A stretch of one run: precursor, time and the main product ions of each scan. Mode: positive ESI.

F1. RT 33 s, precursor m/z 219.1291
mz,intensity
86.0980,48
110.0708,100
116.0676,17
130.0916,6
138.0683,8
156.0723,6
166.0595,54
175.0876,9
183.1456,6
190.1328,7

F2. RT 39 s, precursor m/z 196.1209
mz,intensity
103.0524,7
104.0562,6
120.0796,100
121.0880,6
130.0871,11
147.1130,13
154.0752,9
161.0624,12
172.0663,27
196.1216,9

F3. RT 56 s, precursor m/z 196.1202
mz,intensity
84.9601,7
103.0522,8
116.0731,7
120.0789,100
121.0835,22
130.0873,10
147.1082,8
155.0619,6
189.0544,9
196.1173,11

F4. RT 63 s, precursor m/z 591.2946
mz,intensity
223.1565,19
240.1318,18
244.1295,16
251.1483,33
332.1458,47
333.1452,22
425.7298,17
474.2537,21
582.2871,21
591.2963,100

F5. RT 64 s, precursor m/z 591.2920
mz,intensity
81.0446,12
148.0570,13
223.1574,35
240.1285,13
244.1284,12
251.1495,17
332.1451,59
333.1422,14
333.1719,12
591.2924,100

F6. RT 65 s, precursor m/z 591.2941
mz,intensity
110.0720,40
178.1330,15
185.0887,10
223.1693,12
239.1481,13
251.1536,12
332.1484,36
357.1064,10
474.7473,10
591.2889,100

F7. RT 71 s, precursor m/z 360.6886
mz,intensity
84.0785,31
110.0714,46
116.0701,100
129.1012,41
175.1062,13
235.1080,16
251.1556,14
289.1563,32
352.1806,14
360.6870,85

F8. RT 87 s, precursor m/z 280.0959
mz,intensity
84.9586,19
155.0736,12
179.1215,10
215.0270,11
217.1040,10
219.0518,15
219.1054,14
253.0819,13
261.1202,24
280.0937,100

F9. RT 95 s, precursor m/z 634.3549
mz,intensity
129.1006,24
130.0488,10
136.0759,17
147.0768,13
154.0702,11
244.1294,100
245.1286,22
375.2488,8
391.2287,14
392.2412,11

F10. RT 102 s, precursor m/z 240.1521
mz,intensity
86.0958,100
110.0696,82
120.0573,14
138.0647,11
177.1144,11
178.1324,30
186.1485,14
199.0105,11
202.9418,13
223.1543,28

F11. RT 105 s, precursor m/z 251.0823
mz,intensity
103.0528,12
106.0461,8
116.0707,8
120.0763,12
145.0170,5
156.0815,8
219.1521,7
224.1707,7
235.1198,8
251.0841,100

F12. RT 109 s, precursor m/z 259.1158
mz,intensity
90.9506,9
124.0414,13
130.0586,15
130.0877,12
136.0747,13
141.0859,10
147.1086,9
165.0629,10
200.9345,9
259.1141,100

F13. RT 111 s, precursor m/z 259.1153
mz,intensity
84.0819,23
98.0612,8
128.0973,7
129.1022,18
130.0849,11
136.0719,7
179.1074,7
197.0254,7
223.0501,7
259.1131,100

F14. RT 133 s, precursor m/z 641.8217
mz,intensity
110.0708,12
217.1179,39
235.1183,17
266.1250,12
269.1067,34
314.1701,100
315.1745,17
397.1654,25
485.2404,17
641.8217,67

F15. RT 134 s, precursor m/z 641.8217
mz,intensity
110.0707,14
217.1179,41
235.1184,18
269.1059,43
314.1712,100
315.1757,17
397.1649,25
485.2418,20
533.7678,16
641.8217,80

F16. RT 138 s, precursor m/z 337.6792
mz,intensity
130.0493,12
136.0749,8
143.1177,66
147.0759,16
171.1126,17
227.1024,10
233.1284,17
244.1293,100
245.1326,10
261.1235,14

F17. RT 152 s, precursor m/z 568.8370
mz,intensity
86.0958,6
129.1018,7
133.0596,4
198.1231,7
213.0864,8
226.1182,22
230.1135,100
231.1154,10
339.2031,7
468.2453,4

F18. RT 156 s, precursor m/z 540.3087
mz,intensity
86.0961,19
155.1178,11
183.1488,12
200.1396,66
211.1444,8
215.1391,100
216.1421,12
228.1340,21
316.1873,9
417.7401,12

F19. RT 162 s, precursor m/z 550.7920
mz,intensity
136.0751,22
155.0812,14
213.0865,8
217.1333,11
230.1132,100
231.1156,11
235.1441,15
263.1381,9
337.2230,11
365.2183,18

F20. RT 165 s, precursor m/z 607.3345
mz,intensity
136.0756,15
155.0812,10
183.1489,8
185.1645,8
213.1600,10
217.1330,7
230.1137,100
231.1168,10
337.2232,7
365.2191,10

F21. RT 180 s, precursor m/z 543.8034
mz,intensity
86.0979,8
116.0707,100
120.0530,14
207.1127,19
217.1348,9
229.1547,38
233.1390,33
261.1335,17
313.1563,8
498.4914,17

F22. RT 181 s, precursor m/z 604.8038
mz,intensity
180.1033,11
188.1067,10
209.1264,17
230.1140,100
315.1703,9
337.2229,20
343.1661,43
344.1669,9
365.2209,21
602.3442,10

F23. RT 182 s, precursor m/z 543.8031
mz,intensity
116.0712,100
117.0734,16
120.0541,23
126.0597,10
207.1170,13
229.1550,34
233.1392,33
245.1039,9
261.1346,18
498.4904,16

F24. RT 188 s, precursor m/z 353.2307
mz,intensity
125.0702,9
168.0605,6
171.0472,8
205.1023,6
218.1681,6
327.6508,7
341.6604,7
351.1732,13
351.2093,11
353.2286,100

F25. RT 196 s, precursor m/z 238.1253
mz,intensity
116.0336,9
124.0211,7
135.0234,8
139.0253,9
153.0530,8
194.0987,11
206.0995,8
220.1157,14
233.0051,7
238.1242,100

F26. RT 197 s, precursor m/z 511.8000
mz,intensity
142.0866,30
213.0862,8
230.1129,100
231.1186,14
254.2124,77
255.2150,14
337.2225,11
365.2207,16
401.2794,9
429.2743,22

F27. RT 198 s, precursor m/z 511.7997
mz,intensity
142.0847,30
213.0859,20
230.1131,100
231.1171,13
254.2116,99
255.2128,13
337.2198,15
366.2200,10
401.2804,13
429.2754,19

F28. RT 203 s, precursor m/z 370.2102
mz,intensity
160.0463,16
178.0595,24
188.0446,18
206.0594,41
229.1553,42
240.2348,13
273.1331,100
274.1409,22
301.1308,40
302.1322,18

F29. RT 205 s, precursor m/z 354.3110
mz,intensity
115.0838,4
149.1122,3
156.9986,3
183.1702,5
240.0232,3
240.2330,26
248.8156,3
289.0520,3
293.1272,4
354.3131,100

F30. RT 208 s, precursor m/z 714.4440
mz,intensity
102.0560,11
120.0775,18
214.1797,17
215.1829,8
217.1307,7
229.1516,23
230.1092,6
486.2961,23
487.2888,7
714.4420,100

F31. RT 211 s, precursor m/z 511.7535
mz,intensity
124.9905,14
170.9925,14
219.0158,10
279.0372,27
481.0966,13
491.2522,10
491.7352,9
500.2426,100
500.7483,63
501.2445,14

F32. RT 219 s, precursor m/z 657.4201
mz,intensity
82.0655,4
142.0871,34
254.2130,100
255.2154,10
401.2840,17
402.2699,4
429.2736,42
430.2823,7
431.2725,4
657.4181,61

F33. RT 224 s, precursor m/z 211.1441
mz,intensity
86.0924,11
110.0972,11
127.0056,8
140.9592,8
144.0016,10
153.0587,8
154.0735,14
194.9922,9
201.0247,14
211.1456,100

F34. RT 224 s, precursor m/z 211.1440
mz,intensity
79.0604,12
86.0946,15
97.0972,9
108.0420,8
134.9454,8
141.0239,8
183.1444,10
188.9715,11
193.1028,14
211.1456,100

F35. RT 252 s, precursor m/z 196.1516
mz,intensity
91.0612,53
99.9906,53
124.1104,100
138.9387,55
151.9794,92
160.9944,53
165.0835,71
173.1314,92
177.0153,53
192.1310,71

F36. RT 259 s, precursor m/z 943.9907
mz,intensity
86.0939,23
267.8008,16
362.9396,14
518.8632,14
650.0977,13
689.4753,13
768.4089,12
861.9291,14
887.4186,13
943.9905,100

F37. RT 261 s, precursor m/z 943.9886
mz,intensity
82.9427,18
198.9811,14
218.9446,17
322.0187,16
430.8815,12
535.2365,13
594.1251,12
681.9321,15
713.7695,12
943.9850,100

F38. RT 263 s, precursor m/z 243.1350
mz,intensity
85.0390,6
95.0856,8
98.0589,6
125.0698,7
158.9674,6
167.0650,7
169.9688,7
219.0538,5
241.0036,6
243.1344,100

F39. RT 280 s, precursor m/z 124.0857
mz,intensity
84.9596,10
90.9510,14
109.0188,9
120.9801,5
124.0850,100

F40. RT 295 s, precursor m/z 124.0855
mz,intensity
83.0609,8
93.0206,10
101.0131,6
102.9687,5
115.9635,5
124.0843,100

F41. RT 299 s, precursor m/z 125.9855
mz,intensity
84.9590,100
85.0398,9
115.9609,8

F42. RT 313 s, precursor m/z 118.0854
mz,intensity
75.0243,5
118.0854,100

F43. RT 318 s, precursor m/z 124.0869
mz,intensity
83.0607,13
84.9552,8
106.0733,39
113.9599,6
119.9590,6
124.0848,100

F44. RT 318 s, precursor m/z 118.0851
mz,intensity
74.9372,10
76.9299,15
78.9840,11
96.9872,7
98.0096,5
118.0861,100

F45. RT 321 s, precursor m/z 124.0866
mz,intensity
84.9550,15
106.0714,6
110.0330,12
124.0883,100

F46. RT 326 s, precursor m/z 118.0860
mz,intensity
74.9365,7
76.9347,12
106.0358,13
118.0842,100

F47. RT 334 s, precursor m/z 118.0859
mz,intensity
94.9375,8
98.0200,11
104.0177,18
104.9381,8
118.0882,100

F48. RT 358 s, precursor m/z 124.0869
mz,intensity
84.0654,7
93.9617,6
106.0272,7
107.0759,5
124.0842,100

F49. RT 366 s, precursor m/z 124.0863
mz,intensity
123.0787,14
124.0378,5
124.0862,100

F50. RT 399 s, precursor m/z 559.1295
mz,intensity
118.9174,7
159.0085,6
175.0603,6
178.9971,6
276.8414,6
332.9802,6
357.0759,7
428.9737,7
536.5833,10
559.1330,100

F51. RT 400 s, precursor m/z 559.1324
mz,intensity
168.0429,6
216.0058,5
225.0531,7
252.7873,5
272.9508,5
389.4328,7
455.7726,5
516.8701,6
534.1591,8
559.1294,100

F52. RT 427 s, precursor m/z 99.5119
mz,intensity
87.9738,12
88.0029,8
88.1028,8
89.0127,14
97.0090,100
98.0084,8

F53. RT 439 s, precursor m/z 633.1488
mz,intensity
125.0317,6
168.0384,4
229.8131,5
299.0633,6
336.3134,4
374.1135,4
375.0581,4
477.8625,4
492.9794,4
633.1509,100

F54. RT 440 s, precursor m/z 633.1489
mz,intensity
80.9484,7
125.0301,8
223.0643,6
227.0368,7
303.1496,6
344.7643,7
371.1075,7
375.0790,7
424.9640,7
633.1488,100

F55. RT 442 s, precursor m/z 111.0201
mz,intensity
78.9989,7
88.0038,58
89.0030,11
93.0022,6
97.0092,100
98.0068,17
100.0139,10
106.0141,40
107.0120,10
109.0174,11

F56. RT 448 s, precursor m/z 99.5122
mz,intensity
74.9355,8
79.0791,9
82.0661,10
88.0038,58
89.0021,21
97.0102,100
97.9089,8
97.9930,7

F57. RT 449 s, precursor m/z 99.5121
mz,intensity
78.9931,7
84.0024,10
88.0063,17
89.0016,42
91.0107,12
97.0081,100
98.0084,24

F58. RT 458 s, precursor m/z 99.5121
mz,intensity
88.0031,57
89.0023,9
97.0089,100
97.0289,8
98.0048,32

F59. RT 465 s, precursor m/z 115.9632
mz,intensity
74.9370,12
91.9610,4
92.9476,22
93.9534,9
101.9333,4
101.9564,9
110.9594,14
115.9635,100

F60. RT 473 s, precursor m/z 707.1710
mz,intensity
80.9463,7
190.8998,6
300.0616,9
355.0753,7
357.0593,6
372.1076,7
563.4968,9
564.5146,10
691.8896,5
707.1630,100

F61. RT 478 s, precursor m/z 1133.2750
mz,intensity
225.0417,27
239.0959,54
299.0655,36
355.0698,63
356.0719,25
357.0675,28
429.0897,28
430.0918,25
431.0836,30
1133.2759,100

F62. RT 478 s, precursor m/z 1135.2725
mz,intensity
225.0450,14
239.0958,22
299.0605,11
301.0566,14
355.0627,13
357.0706,14
361.0290,11
505.1071,10
1133.2725,79
1135.2646,100

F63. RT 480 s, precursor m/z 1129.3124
mz,intensity
221.0846,27
225.0418,46
239.0950,55
281.0526,32
285.0116,23
299.0607,68
300.0539,28
355.0697,100
359.0308,33
429.0863,42

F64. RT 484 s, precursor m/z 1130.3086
mz,intensity
221.0899,28
225.0419,44
239.0968,46
299.0618,69
355.0721,95
356.0698,28
359.0309,27
429.0883,100
430.0878,35
503.1067,29

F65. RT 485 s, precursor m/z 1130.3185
mz,intensity
221.0837,21
225.0432,31
239.0956,47
281.0495,23
295.1052,23
299.0618,50
355.0697,100
429.0907,48
503.1085,27
1128.3208,23

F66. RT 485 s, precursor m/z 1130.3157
mz,intensity
167.0550,48
225.0427,83
239.0957,75
281.0507,32
285.0093,30
299.0638,89
355.0697,100
356.0724,42
359.0278,55
429.0886,62

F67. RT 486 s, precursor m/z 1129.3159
mz,intensity
149.0454,50
221.0869,31
225.0427,74
239.0935,67
281.0534,30
299.0599,100
355.0686,61
359.0285,44
429.0921,46
430.0894,33

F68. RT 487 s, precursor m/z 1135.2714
mz,intensity
167.0541,9
225.0412,12
227.0397,8
239.0956,13
299.0591,12
355.0706,11
356.0724,8
1131.3292,9
1133.2732,91
1135.2687,100

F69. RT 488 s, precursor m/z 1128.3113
mz,intensity
149.0434,45
167.0582,39
221.0841,49
225.0445,88
239.0954,87
281.0502,40
299.0613,95
355.0722,100
359.0278,88
429.0887,87

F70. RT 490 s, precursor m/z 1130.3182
mz,intensity
149.0446,57
221.0844,50
225.0428,42
239.0957,94
299.0605,90
300.0614,32
355.0683,100
356.0681,38
359.0279,37
429.0887,57

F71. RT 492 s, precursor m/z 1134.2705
mz,intensity
225.0416,16
239.0955,39
299.0599,28
355.0745,23
429.0880,19
430.0905,19
431.0839,16
1130.3224,17
1131.3180,20
1134.2755,100

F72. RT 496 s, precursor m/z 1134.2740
mz,intensity
149.0457,15
225.0422,18
239.0948,28
299.0602,21
355.0692,42
356.0717,19
357.0659,15
429.0802,13
1130.3013,14
1134.2722,100

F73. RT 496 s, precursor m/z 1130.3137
mz,intensity
167.0549,34
225.0419,73
239.0963,100
281.0495,39
299.0601,82
355.0703,86
356.0693,34
359.0267,63
429.0896,55
503.1061,35

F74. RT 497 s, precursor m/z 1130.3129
mz,intensity
221.0836,33
225.0438,25
239.0955,70
299.0633,72
355.0700,100
356.0703,24
359.0264,36
429.0884,74
430.0889,40
503.1083,25

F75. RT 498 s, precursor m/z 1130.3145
mz,intensity
149.0437,34
221.0861,33
225.0450,45
239.0956,80
281.0538,34
299.0613,66
355.0709,100
359.0286,53
429.0873,69
430.0893,33

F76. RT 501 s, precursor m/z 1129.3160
mz,intensity
149.0452,33
221.0823,32
225.0427,35
239.0949,61
299.0623,51
355.0672,100
429.0883,96
430.0917,37
503.1058,51
1129.3196,31

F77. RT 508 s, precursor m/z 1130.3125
mz,intensity
167.0536,37
221.0842,41
225.0408,39
239.0953,100
299.0610,91
355.0690,98
356.0732,34
359.0258,35
429.0884,88
430.0906,36

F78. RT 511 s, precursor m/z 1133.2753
mz,intensity
149.0434,31
225.0414,32
239.0950,46
240.0959,30
299.0633,59
355.0702,57
356.0714,38
429.0899,50
430.0936,30
1133.2731,100

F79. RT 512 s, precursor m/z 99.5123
mz,intensity
78.9980,53
87.0048,65
88.0033,49
97.0106,100
97.0701,61

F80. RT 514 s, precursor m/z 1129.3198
mz,intensity
149.0433,60
167.0561,51
221.0839,61
225.0438,86
239.0969,97
285.0095,56
299.0640,100
355.0677,72
359.0286,77
429.0823,55

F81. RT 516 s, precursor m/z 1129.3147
mz,intensity
149.0450,34
225.0420,32
239.0941,84
299.0620,72
355.0696,94
356.0724,41
359.0299,45
429.0872,100
430.0919,41
503.1073,40

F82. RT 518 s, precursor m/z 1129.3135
mz,intensity
221.0828,36
225.0420,62
239.0952,100
281.0490,35
285.0095,47
299.0616,69
355.0712,80
356.0673,36
359.0268,49
429.0892,44

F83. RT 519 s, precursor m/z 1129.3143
mz,intensity
221.0839,33
225.0435,49
239.0944,62
281.0479,36
299.0658,55
355.0695,100
356.0693,45
359.0268,56
429.0876,36
431.0852,31

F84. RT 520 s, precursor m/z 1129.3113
mz,intensity
149.0448,49
221.0811,50
225.0429,51
239.0949,90
299.0623,96
355.0691,100
356.0698,59
359.0296,34
429.0896,86
430.0921,31

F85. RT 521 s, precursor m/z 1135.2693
mz,intensity
225.0444,13
239.0948,13
299.0638,11
301.0644,9
356.0732,9
357.0710,14
431.0915,14
1132.3245,9
1133.2743,81
1135.2684,100

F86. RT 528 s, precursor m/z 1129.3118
mz,intensity
149.0434,40
225.0409,36
239.0948,56
299.0605,69
355.0694,79
359.0283,38
429.0851,100
430.0880,46
431.0855,31
503.1070,31

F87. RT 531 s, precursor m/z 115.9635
mz,intensity
74.9237,8
74.9393,25
92.9419,9
102.9446,5
115.9637,100

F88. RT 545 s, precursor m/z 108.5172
mz,intensity
88.0012,100
97.0098,67

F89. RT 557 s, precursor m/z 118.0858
mz,intensity
94.9432,17
118.0872,100

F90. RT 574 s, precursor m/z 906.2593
mz,intensity
167.0549,29
225.0436,56
239.0947,82
281.0502,26
299.0616,43
355.0685,81
359.0298,34
429.0892,100
430.0899,56
431.0893,27

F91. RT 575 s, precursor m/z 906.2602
mz,intensity
221.0846,25
225.0428,31
239.0947,56
299.0644,53
355.0725,70
356.0714,24
429.0911,100
430.0924,37
431.0860,32
906.2565,22

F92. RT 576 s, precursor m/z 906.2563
mz,intensity
221.0849,24
225.0417,28
239.0945,52
299.0603,46
355.0689,83
356.0686,21
359.0262,26
429.0885,100
430.0901,31
431.0872,22

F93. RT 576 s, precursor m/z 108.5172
mz,intensity
93.0425,100

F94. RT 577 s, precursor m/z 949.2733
mz,intensity
225.0421,30
239.0964,48
240.0958,20
299.0576,45
355.0712,69
359.0307,25
429.0869,100
430.0898,34
431.0881,33
503.1079,19

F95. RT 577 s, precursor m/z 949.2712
mz,intensity
149.0460,17
167.0546,20
221.0849,28
225.0423,24
239.0943,43
299.0613,35
355.0709,49
429.0882,100
430.0843,26
431.0925,15

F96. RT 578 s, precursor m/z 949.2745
mz,intensity
149.0444,30
225.0427,60
239.0948,64
266.9992,21
299.0612,52
300.0616,22
355.0701,99
359.0289,32
429.0874,100
430.0906,32

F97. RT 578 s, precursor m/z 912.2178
mz,intensity
149.0442,54
225.0432,54
239.0951,68
299.0624,66
355.0692,66
356.0717,58
429.0890,53
430.0894,62
431.0863,66
912.2131,100

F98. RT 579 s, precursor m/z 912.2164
mz,intensity
149.0442,57
167.0558,56
239.0940,93
299.0641,71
355.0696,100
357.0691,87
359.0292,63
429.0875,66
431.0905,77
912.2247,86

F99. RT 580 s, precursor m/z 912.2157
mz,intensity
239.0938,47
299.0618,41
355.0677,54
356.0715,39
357.0678,43
429.0881,65
430.0877,62
431.0891,73
908.2576,31
912.2126,100

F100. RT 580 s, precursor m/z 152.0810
mz,intensity
86.0567,71
91.0535,71
96.0549,100
96.0881,92
108.0385,75
116.9676,71
124.0828,96
132.9464,96
135.0662,75
136.0401,79

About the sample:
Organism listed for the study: Homo sapiens
MS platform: maXis
Study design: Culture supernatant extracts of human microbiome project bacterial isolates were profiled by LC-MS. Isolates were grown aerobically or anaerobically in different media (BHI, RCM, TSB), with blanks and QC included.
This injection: setting: anaerobic; extract: SPE, 100% methanol elution; material: culture supernatant; medium: tryptic soy broth; strain: Lactobacillus gasseri EX336960VC07; method: C18 reverse phase, positive ESI, maXis Impact HD
Title: HMP cultures full set
